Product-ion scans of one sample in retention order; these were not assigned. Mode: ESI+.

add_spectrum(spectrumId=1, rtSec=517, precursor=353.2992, mass_to_charge=np.array([86.0971, 125.0000, 184.0722, 264.2679, 265.2710]), int=np.array([37, 204, 1000, 227, 49]))

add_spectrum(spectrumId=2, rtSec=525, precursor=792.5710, mass_to_charge=np.array([86.0978, 146.9819, 164.0096, 184.0726, 185.0757, 605.5501, 609.4842, 651.5341, 652.5389, 653.5451, 733.4779, 790.5507, 792.5803]), int=np.array([27, 105, 21, 1000, 68, 42, 39, 205, 93, 22, 32, 25, 82]))

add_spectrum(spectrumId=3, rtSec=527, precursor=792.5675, mass_to_charge=np.array([86.0985, 146.9821, 184.0729, 185.0763, 605.5510, 609.4872, 651.5353, 652.5392, 653.5450, 733.4814, 792.5585]), int=np.array([23, 92, 1000, 68, 27, 43, 287, 137, 40, 40, 70]))

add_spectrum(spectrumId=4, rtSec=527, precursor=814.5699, mass_to_charge=np.array([86.0978, 146.9820, 184.0727, 185.0762, 609.5296, 621.4835, 631.5071, 632.5143, 645.4772, 673.5175, 745.4852, 755.4983, 756.5051, 757.5095, 769.4810, 771.4909, 804.5490, 814.5709]), int=np.array([36, 106, 1000, 54, 30, 36, 55, 24, 22, 27, 24, 118, 63, 28, 20, 27, 36, 110]))

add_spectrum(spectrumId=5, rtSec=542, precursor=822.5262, mass_to_charge=np.array([146.9819, 162.9553, 184.0725, 185.0762, 549.4854, 571.4698, 572.4739, 641.5074, 645.4795, 695.4669, 696.4636, 754.5365, 755.5386, 756.5511, 761.4593, 762.4565, 765.5033, 820.5255]), int=np.array([412, 82, 1000, 85, 117, 211, 96, 101, 81, 346, 130, 874, 531, 107, 175, 126, 115, 190]))

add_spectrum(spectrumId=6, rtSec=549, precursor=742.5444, mass_to_charge=np.array([86.0982, 146.9814, 164.0063, 184.0729, 185.0738, 556.5017, 571.4650, 601.5204, 602.5175, 695.4664, 728.5199, 740.5168]), int=np.array([22, 101, 26, 1000, 36, 24, 21, 230, 107, 23, 32, 23]))

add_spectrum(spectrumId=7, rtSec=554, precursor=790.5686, mass_to_charge=np.array([86.0980, 146.9814, 184.0728, 185.0759, 341.3048, 597.4872, 598.4899, 621.4876, 651.5353, 652.5396, 653.5466, 721.4816, 722.4794, 731.4992, 745.4828, 780.5541, 781.5551, 790.5716]), int=np.array([60, 304, 1000, 52, 55, 83, 53, 86, 908, 375, 116, 83, 57, 96, 82, 199, 90, 128]))

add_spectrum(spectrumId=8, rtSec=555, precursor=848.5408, mass_to_charge=np.array([86.0981, 146.9817, 184.0719, 575.5072, 576.5076, 597.4865, 598.4873, 599.4879, 721.4790, 722.4789, 723.4789, 780.5515, 781.5538, 782.5634, 783.5602, 789.5095, 846.0690, 846.5626]), int=np.array([68, 326, 137, 103, 47, 248, 130, 30, 316, 164, 23, 1000, 485, 137, 26, 30, 23, 54]))

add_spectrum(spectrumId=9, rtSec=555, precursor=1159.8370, mass_to_charge=np.array([86.0985, 146.9822, 184.0730, 575.5001, 597.4864, 598.4875, 721.4798, 722.4833, 754.5337, 755.5412, 758.5701, 759.5714, 780.5526, 781.5553, 782.5586, 783.5656, 804.5541, 805.5526]), int=np.array([37, 139, 402, 47, 112, 40, 260, 97, 105, 51, 93, 56, 1000, 453, 142, 37, 131, 65]))

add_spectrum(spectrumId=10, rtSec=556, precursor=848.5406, mass_to_charge=np.array([86.0977, 146.9818, 184.0732, 575.5044, 576.5096, 597.4858, 598.4897, 599.4894, 721.3940, 721.4792, 722.4852, 723.4872, 780.5518, 781.5579, 782.5606, 783.5676, 789.4973, 846.5538]), int=np.array([34, 312, 133, 100, 43, 233, 80, 29, 25, 399, 141, 27, 1000, 553, 101, 27, 30, 39]))

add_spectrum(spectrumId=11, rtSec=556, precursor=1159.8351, mass_to_charge=np.array([146.9817, 184.0728, 575.5037, 597.4873, 598.4866, 721.4787, 722.4824, 745.4753, 754.5345, 755.5406, 758.5696, 759.5742, 780.5525, 781.5572, 782.5599, 783.5651, 804.5489, 805.5587]), int=np.array([145, 318, 45, 130, 47, 243, 105, 32, 70, 39, 87, 46, 1000, 432, 142, 34, 101, 45]))

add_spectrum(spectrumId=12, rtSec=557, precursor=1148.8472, mass_to_charge=np.array([146.9812, 184.0727, 185.0752, 571.4670, 575.5059, 597.4870, 598.4885, 695.4677, 721.4791, 722.4800, 754.5359, 755.5399, 758.5704, 759.5754, 780.5516, 781.5554, 782.5621, 804.5516]), int=np.array([184, 1000, 49, 38, 45, 126, 48, 81, 219, 84, 303, 119, 311, 152, 902, 410, 132, 64]))

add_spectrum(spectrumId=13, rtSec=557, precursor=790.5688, mass_to_charge=np.array([86.0988, 146.9808, 184.0729, 185.0769, 341.3030, 502.3300, 575.4996, 597.4842, 621.4850, 651.5355, 652.5394, 653.5488, 721.4775, 731.5005, 745.4789, 780.5516, 781.5546, 790.5671]), int=np.array([50, 231, 1000, 79, 44, 56, 53, 68, 69, 799, 317, 122, 65, 73, 61, 151, 58, 94]))

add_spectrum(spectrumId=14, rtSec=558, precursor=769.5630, mass_to_charge=np.array([86.0985, 146.9816, 184.0728, 185.0766, 549.4825, 571.4699, 575.5032, 597.4866, 598.4882, 627.5353, 628.5400, 695.4651, 721.4789, 722.4814, 754.5373, 755.5397, 758.5728, 759.5711]), int=np.array([36, 237, 1000, 75, 33, 44, 56, 100, 39, 312, 127, 51, 114, 52, 121, 57, 101, 35]))

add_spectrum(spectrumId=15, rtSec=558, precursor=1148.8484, mass_to_charge=np.array([146.9813, 184.0726, 185.0760, 575.5032, 597.4870, 598.4886, 695.4611, 721.4780, 722.4797, 754.5372, 755.5397, 758.5701, 759.5744, 760.5739, 780.5526, 781.5562, 782.5602, 804.5570]), int=np.array([208, 1000, 51, 47, 138, 46, 84, 234, 118, 287, 140, 359, 171, 45, 984, 449, 135, 40]))

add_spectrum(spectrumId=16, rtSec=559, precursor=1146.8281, mass_to_charge=np.array([86.0976, 146.9820, 184.0724, 185.0746, 575.5071, 597.4852, 598.4881, 695.4609, 721.4796, 722.4799, 754.5363, 755.5373, 758.5692, 759.5710, 760.5728, 780.5524, 781.5545, 782.5579]), int=np.array([40, 176, 1000, 39, 47, 129, 33, 66, 235, 100, 256, 101, 319, 131, 30, 872, 394, 92]))

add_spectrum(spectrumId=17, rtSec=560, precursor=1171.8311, mass_to_charge=np.array([146.9818, 184.0725, 597.4878, 598.4913, 721.4768, 722.4818, 745.4780, 754.5330, 758.5714, 759.5739, 780.5508, 781.5544, 782.5610, 804.5529, 805.5624, 806.5653, 807.5743, 830.5659]), int=np.array([191, 569, 129, 66, 276, 113, 76, 136, 144, 58, 1000, 432, 129, 250, 124, 120, 78, 72]))

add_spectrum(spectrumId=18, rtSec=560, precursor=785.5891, mass_to_charge=np.array([86.0979, 146.9815, 184.0728, 185.0758, 576.5059, 577.5110, 598.4898, 599.4929, 722.4809, 723.4860, 781.5545, 782.5621, 783.5698]), int=np.array([26, 116, 1000, 61, 27, 24, 46, 54, 38, 67, 34, 164, 57]))

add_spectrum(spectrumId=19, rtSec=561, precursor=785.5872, mass_to_charge=np.array([86.0985, 146.9816, 184.0728, 185.0760, 576.5073, 577.5125, 598.4896, 599.4930, 722.4808, 723.4864, 781.5557, 782.5615, 783.5690]), int=np.array([22, 116, 1000, 62, 26, 27, 42, 54, 37, 67, 37, 148, 49]))

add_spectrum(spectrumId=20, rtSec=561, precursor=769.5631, mass_to_charge=np.array([86.0977, 146.9817, 184.0727, 185.0750, 571.4703, 575.5013, 597.4850, 598.4916, 627.5367, 628.5368, 695.4600, 696.4655, 721.4774, 722.4818, 754.5383, 755.5386, 758.5700, 766.5667]), int=np.array([38, 203, 1000, 52, 36, 53, 81, 38, 226, 99, 64, 30, 92, 47, 83, 41, 48, 29]))

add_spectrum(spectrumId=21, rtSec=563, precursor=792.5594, mass_to_charge=np.array([86.0981, 146.9821, 184.0726, 185.0769, 597.4866, 623.5009, 649.5214, 651.5367, 652.5383, 653.5537, 721.4817, 730.4930, 731.4954, 747.4888, 780.5513, 781.5544, 789.5598, 790.5660]), int=np.array([42, 158, 1000, 72, 45, 37, 37, 248, 108, 77, 68, 43, 47, 58, 116, 57, 35, 73]))

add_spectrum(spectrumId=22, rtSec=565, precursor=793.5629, mass_to_charge=np.array([146.9817, 164.0079, 184.0730, 185.0767, 575.5031, 597.4871, 623.4972, 649.5197, 651.5342, 652.5400, 653.5461, 654.5547, 721.4776, 731.4962, 747.4952, 780.5518, 781.5558, 790.5505]), int=np.array([177, 43, 1000, 55, 34, 49, 38, 52, 162, 79, 59, 34, 59, 31, 69, 125, 57, 60]))

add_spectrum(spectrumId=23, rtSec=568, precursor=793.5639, mass_to_charge=np.array([120.9664, 146.9814, 164.0076, 184.0728, 185.0763, 597.4875, 627.5367, 649.5187, 650.5204, 651.5349, 652.5374, 653.5488, 747.4942, 748.5002, 780.5511, 781.5545, 790.5396, 791.5378]), int=np.array([53, 180, 124, 1000, 56, 52, 57, 159, 93, 148, 55, 58, 117, 66, 114, 63, 148, 86]))

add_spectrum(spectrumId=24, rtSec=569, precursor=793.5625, mass_to_charge=np.array([120.9670, 146.9814, 164.0076, 184.0727, 185.0748, 341.3050, 597.4882, 627.5344, 649.5178, 650.5214, 651.5319, 721.4811, 747.4946, 748.4984, 780.5514, 781.5565, 790.5371, 791.5380]), int=np.array([71, 168, 209, 1000, 55, 61, 49, 78, 267, 121, 156, 64, 185, 96, 106, 65, 222, 127]))

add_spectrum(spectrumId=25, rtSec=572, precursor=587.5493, mass_to_charge=np.array([558.0157, 587.5494]), int=np.array([31, 1000]))

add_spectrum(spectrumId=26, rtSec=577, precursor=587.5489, mass_to_charge=np.array([558.0126, 587.5499]), int=np.array([28, 1000]))

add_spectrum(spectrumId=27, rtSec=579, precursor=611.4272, mass_to_charge=np.array([184.0733, 255.2321, 283.2626, 608.4685, 611.4254]), int=np.array([114, 142, 173, 43, 1000]))

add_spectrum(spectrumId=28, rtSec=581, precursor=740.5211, mass_to_charge=np.array([120.9663, 146.9819, 164.0080, 184.0719, 311.2554, 577.5239, 578.5223, 597.4891, 599.5025, 600.5082, 601.5133, 603.5354, 679.4717, 697.4771, 698.4846, 737.1613, 737.4999, 740.5247]), int=np.array([391, 164, 1000, 385, 97, 559, 200, 296, 581, 251, 103, 141, 114, 295, 142, 106, 228, 675]))

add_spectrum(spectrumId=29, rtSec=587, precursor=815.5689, mass_to_charge=np.array([86.0976, 109.1041, 146.9816, 164.0082, 184.0731, 185.0767, 609.5256, 631.5029, 632.5129, 635.5019, 755.5018, 756.5015, 757.5055, 759.4883, 773.5100, 812.5168, 813.5248, 815.5650]), int=np.array([40, 41, 272, 66, 1000, 55, 57, 115, 63, 65, 466, 200, 111, 54, 44, 213, 148, 569]))

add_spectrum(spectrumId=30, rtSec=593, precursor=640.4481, mass_to_charge=np.array([283.2580, 640.4474]), int=np.array([36, 1000]))

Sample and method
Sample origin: Mus musculus
MS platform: impact
Study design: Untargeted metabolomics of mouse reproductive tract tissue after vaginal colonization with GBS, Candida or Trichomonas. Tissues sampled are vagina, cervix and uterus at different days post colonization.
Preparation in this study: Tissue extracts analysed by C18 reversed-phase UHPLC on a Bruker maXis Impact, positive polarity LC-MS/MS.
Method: C18 RP-UHPLC positive maXis Impact
Material: cervix
Keywords: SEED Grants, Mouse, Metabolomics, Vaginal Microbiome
